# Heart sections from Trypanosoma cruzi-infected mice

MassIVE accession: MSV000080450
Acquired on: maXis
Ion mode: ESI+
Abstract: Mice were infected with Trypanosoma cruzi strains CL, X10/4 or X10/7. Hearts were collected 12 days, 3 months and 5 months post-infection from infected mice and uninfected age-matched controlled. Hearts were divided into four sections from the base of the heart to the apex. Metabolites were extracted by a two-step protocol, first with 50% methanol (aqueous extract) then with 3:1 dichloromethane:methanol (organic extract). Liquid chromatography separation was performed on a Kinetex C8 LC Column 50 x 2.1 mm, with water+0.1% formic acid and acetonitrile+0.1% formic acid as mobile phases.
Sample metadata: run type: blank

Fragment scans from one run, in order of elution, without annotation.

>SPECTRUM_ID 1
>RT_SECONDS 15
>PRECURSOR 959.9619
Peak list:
(226.953 100)
(90.976 100)
(158.966 64)
(135.005 43)
(270.980 33)
(362.929 17)
(288.922 14)
(200.950 12)
(275.090 10)
(472.897 9)
(474.938 9)
(336.926 8)
(497.954 8)
(959.950 8)
(488.868 7)
(566.925 7)
(385.185 7)
(474.874 7)
(855.781 7)
(174.987 7)
(227.952 7)
(461.189 7)
(220.940 7)
(442.944 7)
(566.874 7)
(215.968 6)
(230.931 6)
(338.917 6)
(392.142 6)
(667.153 6)
(894.864 6)
(319.933 6)
(498.897 6)
(237.033 6)
(364.943 6)
(486.870 6)

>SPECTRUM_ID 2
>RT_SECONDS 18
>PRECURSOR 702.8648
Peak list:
(90.977 100)
(226.953 56)
(80.949 23)
(158.965 15)
(135.003 14)
(82.944 5)
(216.923 5)
(134.018 5)
(98.918 4)
(102.059 4)

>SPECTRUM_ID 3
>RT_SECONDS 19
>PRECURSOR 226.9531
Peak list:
(90.978 100)
(223.035 12)
(93.956 11)
(158.966 7)
(190.081 5)

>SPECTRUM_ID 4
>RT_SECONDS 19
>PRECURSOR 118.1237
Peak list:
(118.122 100)
(100.114 46)

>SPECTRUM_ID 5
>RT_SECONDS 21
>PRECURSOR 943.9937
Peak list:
(943.994 100)
(80.949 55)
(430.685 21)
(198.863 17)
(256.820 16)
(308.766 16)
(892.324 16)
(102.094 15)
(175.034 15)
(420.791 14)
(314.788 13)
(564.262 12)
(138.910 12)
(196.868 12)
(380.839 10)
(428.695 10)
(140.904 10)
(220.889 10)
(462.775 10)
(658.647 10)
(234.879 9)
(342.815 9)
(432.670 9)
(423.676 8)
(248.830 8)
(802.476 8)
(710.461 7)
(432.708 7)
(550.605 7)
(594.642 7)
(600.557 7)
(712.499 6)
(258.817 6)
(326.772 6)
(782.449 6)
(517.734 5)

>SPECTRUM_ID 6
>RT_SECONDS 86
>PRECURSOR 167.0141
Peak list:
(84.960 100)
(138.995 24)
(102.969 10)
(81.048 10)
(124.085 8)
(91.054 8)
(153.968 8)
(120.968 8)
(74.974 7)
(95.016 6)

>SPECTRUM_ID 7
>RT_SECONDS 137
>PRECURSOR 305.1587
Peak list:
(305.158 100)
(225.090 19)
(162.906 17)
(164.102 17)
(77.005 16)
(85.025 14)
(136.078 14)
(142.980 14)
(128.047 13)
(139.109 13)
(86.095 12)
(111.021 12)
(133.066 12)
(205.122 12)
(251.123 12)
(90.948 11)
(158.087 11)
(187.097 10)
(228.137 10)
(209.013 9)
(240.126 8)
(164.067 6)
(176.095 6)

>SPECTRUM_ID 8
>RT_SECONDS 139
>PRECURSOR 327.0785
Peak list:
(134.048 100)
(247.122 44)
(108.069 36)
(175.074 14)
(215.092 14)
(248.121 12)
(81.044 12)
(165.097 6)
(157.063 5)
(148.078 5)
(118.052 4)
(149.075 4)
(158.045 4)
(223.075 4)

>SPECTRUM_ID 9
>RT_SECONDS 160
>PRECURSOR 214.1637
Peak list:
(79.020 100)
(77.003 13)
(97.030 13)
(95.018 12)
(81.019 11)
(75.025 9)
(92.053 7)
(101.040 7)
(139.965 7)
(95.049 7)
(93.038 7)
(191.152 6)
(80.022 5)
(122.070 5)
(81.001 5)
(125.101 5)
(135.089 5)
(83.087 5)
(173.134 5)
(143.089 4)
(97.049 4)

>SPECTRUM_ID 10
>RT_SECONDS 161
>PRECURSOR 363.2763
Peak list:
(171.015 100)
(155.019 45)
(137.009 22)
(153.005 21)
(157.000 14)
(172.993 8)
(172.013 8)
(83.049 6)
(109.101 4)
(121.014 4)
(139.990 4)

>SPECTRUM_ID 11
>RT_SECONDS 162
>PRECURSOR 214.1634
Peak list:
(79.021 100)
(97.030 20)
(135.086 15)
(93.032 13)
(164.059 12)
(95.014 11)
(113.018 11)
(75.024 10)
(153.097 10)
(214.167 10)
(173.143 9)
(184.955 9)
(133.928 9)
(189.042 8)
(193.039 8)
(95.081 8)
(91.056 7)
(117.075 7)
(129.077 7)
(77.005 5)
(137.099 5)
(197.095 5)

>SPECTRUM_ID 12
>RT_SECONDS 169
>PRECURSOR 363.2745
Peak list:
(171.014 100)
(155.021 28)
(156.999 20)
(137.008 16)
(153.003 16)
(172.016 15)
(139.024 11)
(172.987 10)
(75.026 10)
(121.014 9)
(158.999 5)
(200.056 5)
(251.149 5)
(106.076 5)
(363.276 5)
(139.978 5)
(99.045 4)
(173.010 4)
(118.997 4)

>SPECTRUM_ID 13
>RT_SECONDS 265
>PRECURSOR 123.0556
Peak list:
(80.049 100)
(123.057 77)
(96.044 15)

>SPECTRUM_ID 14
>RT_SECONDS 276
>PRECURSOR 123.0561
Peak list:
(123.057 100)
(80.049 44)
(78.034 15)
(96.044 9)
(98.995 5)
(88.029 4)
(81.044 4)
(107.062 4)
(106.027 3)
(117.959 3)
(121.034 3)
(105.043 2)

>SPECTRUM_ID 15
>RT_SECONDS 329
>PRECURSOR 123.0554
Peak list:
(80.049 100)
(123.058 98)
(96.044 25)
(106.028 15)
(105.045 9)
(83.062 8)
(79.037 6)
(95.059 6)

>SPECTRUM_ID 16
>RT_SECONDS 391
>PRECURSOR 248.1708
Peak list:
(124.086 100)
(83.057 21)
(125.089 14)
(133.069 12)
(165.125 12)
(176.122 11)
(206.140 9)
(136.058 8)
(148.086 7)

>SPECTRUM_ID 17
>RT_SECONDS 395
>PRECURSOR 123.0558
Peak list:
(123.057 100)
(80.049 69)
(78.034 30)
(96.046 16)
(108.053 9)
(105.052 8)
(106.063 6)
(106.030 5)

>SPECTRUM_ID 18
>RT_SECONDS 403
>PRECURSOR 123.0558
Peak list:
(80.050 100)
(123.057 96)
(96.044 29)
(82.064 6)

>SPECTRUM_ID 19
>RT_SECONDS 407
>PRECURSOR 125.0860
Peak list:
(80.050 100)
(83.060 83)
(84.059 69)
(79.053 49)
(81.053 45)
(107.058 30)
(97.073 20)

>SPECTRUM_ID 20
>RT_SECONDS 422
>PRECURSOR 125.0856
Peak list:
(83.061 100)
(125.083 68)
(80.053 14)
(85.046 12)
(123.055 8)

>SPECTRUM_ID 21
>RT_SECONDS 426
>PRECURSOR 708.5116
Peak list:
(495.269 100)
(383.140 77)
(439.204 72)
(327.081 65)
(551.337 57)
(496.271 52)
(607.396 48)
(251.050 35)
(608.397 25)
(552.331 25)
(440.208 25)
(663.450 20)
(664.461 20)
(328.088 18)
(708.511 12)
(384.141 12)
(551.291 11)
(497.283 10)
(91.053 9)
(307.110 8)
(361.293 5)
(494.924 5)
(706.445 5)
(117.071 5)
(363.171 5)
(495.188 4)
(438.320 4)
(524.506 4)
(499.429 4)

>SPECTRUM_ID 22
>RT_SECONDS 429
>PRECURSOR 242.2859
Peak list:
(242.289 100)
(169.170 12)
(129.056 11)
(138.100 8)
(111.036 6)
(93.032 5)

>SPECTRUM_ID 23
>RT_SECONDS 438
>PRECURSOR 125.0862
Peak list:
(83.060 100)
(125.085 91)
(81.051 24)
(86.059 21)
(80.048 20)
(96.054 14)

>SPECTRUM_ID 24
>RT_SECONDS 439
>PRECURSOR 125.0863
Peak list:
(83.061 100)
(81.054 39)
(125.085 32)
(97.076 12)
(84.046 12)
(84.087 12)
(97.048 11)
(116.973 10)
(100.948 8)
(107.060 6)

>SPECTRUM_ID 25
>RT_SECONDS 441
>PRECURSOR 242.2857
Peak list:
(242.287 100)
(113.016 15)
(129.051 12)
(161.070 10)
(223.165 6)

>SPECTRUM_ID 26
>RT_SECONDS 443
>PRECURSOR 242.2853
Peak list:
(242.289 100)
(85.101 14)
(84.082 13)
(129.029 12)
(145.045 12)
(152.101 8)
(129.047 6)
(145.068 6)

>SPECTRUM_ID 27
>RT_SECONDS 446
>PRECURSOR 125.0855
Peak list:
(83.060 100)
(125.084 77)
(107.062 21)
(84.060 17)
(96.046 16)
(81.054 14)
(84.042 7)

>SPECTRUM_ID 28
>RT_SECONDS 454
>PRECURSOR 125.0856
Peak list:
(83.061 100)
(80.049 20)
(109.054 18)
(84.055 17)
(116.972 14)
(79.052 13)

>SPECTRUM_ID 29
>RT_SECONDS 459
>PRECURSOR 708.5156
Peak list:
(495.269 100)
(383.140 86)
(327.078 83)
(551.329 82)
(439.210 66)
(607.402 38)
(663.455 35)
(251.045 30)
(440.211 30)
(496.273 24)
(705.435 21)
(147.118 21)
(664.453 20)
(384.144 19)
(497.268 12)
(552.323 12)
(608.399 12)
(91.054 11)
(708.520 11)
(328.076 11)
(148.119 10)
(441.218 10)
(553.348 10)
(363.175 9)
(299.127 8)
(665.447 8)
(421.243 7)
(121.062 7)
(93.068 7)
(330.131 7)
(85.006 6)
(441.290 6)
(495.045 6)
(548.664 6)
(665.383 6)
(562.195 6)

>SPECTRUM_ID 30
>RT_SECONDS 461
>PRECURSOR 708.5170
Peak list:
(327.080 100)
(495.270 58)
(439.205 41)
(607.393 38)
(383.145 25)
(251.046 16)
(551.328 16)
(384.147 12)
(608.397 11)
(496.279 10)
(87.043 10)
(147.119 9)
(440.209 8)
(328.074 8)
(91.057 7)
(363.180 6)
(665.473 4)
(307.110 4)
(705.436 4)

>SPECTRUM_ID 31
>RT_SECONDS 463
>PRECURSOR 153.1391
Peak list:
(153.137 100)
(125.107 24)
(110.075 10)
(124.088 9)
(111.092 8)
(135.093 7)

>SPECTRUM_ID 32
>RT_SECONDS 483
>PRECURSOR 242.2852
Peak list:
(242.288 100)
(119.077 13)
(111.039 12)
(100.111 9)
(161.108 7)
(172.101 7)
(115.084 7)
(168.075 7)
(224.167 6)
(95.061 6)
(145.045 6)
(147.035 6)
(224.097 6)
(131.028 5)

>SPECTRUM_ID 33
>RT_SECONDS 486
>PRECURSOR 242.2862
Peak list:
(242.287 100)
(129.051 18)
(133.975 11)
(97.012 9)
(159.092 8)
(213.142 8)
(200.102 7)
(97.076 5)

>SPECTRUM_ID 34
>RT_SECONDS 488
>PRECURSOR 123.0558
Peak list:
(80.048 100)
(83.063 81)
(123.057 74)
(79.054 21)
(79.042 20)
(106.027 19)
(106.068 17)
(96.044 13)

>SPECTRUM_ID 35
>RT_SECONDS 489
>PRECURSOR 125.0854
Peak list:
(83.060 100)
(125.089 57)
(107.063 25)

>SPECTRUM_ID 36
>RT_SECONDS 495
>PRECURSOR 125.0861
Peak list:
(83.061 100)
(125.083 70)
(84.056 42)
(107.061 42)
(82.064 13)
(80.049 13)
(96.040 12)
(106.063 11)
(100.941 9)

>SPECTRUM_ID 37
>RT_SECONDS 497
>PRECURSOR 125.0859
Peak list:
(83.060 100)
(107.064 28)
(84.047 21)
(108.080 8)
(108.057 7)
(80.049 6)

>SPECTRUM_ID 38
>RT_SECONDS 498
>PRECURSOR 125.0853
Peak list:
(125.084 100)
(83.061 96)
(123.062 30)
(107.063 28)
(83.029 21)
(110.079 19)
(100.951 12)

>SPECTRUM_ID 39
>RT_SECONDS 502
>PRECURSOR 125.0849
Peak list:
(83.060 100)
(125.088 29)
(84.065 14)
(107.058 9)
(96.045 4)
(98.949 4)

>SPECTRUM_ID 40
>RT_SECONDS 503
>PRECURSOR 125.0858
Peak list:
(83.061 100)
(107.060 50)
(80.049 14)
(84.059 11)
(81.053 7)
(84.042 7)
(109.099 4)
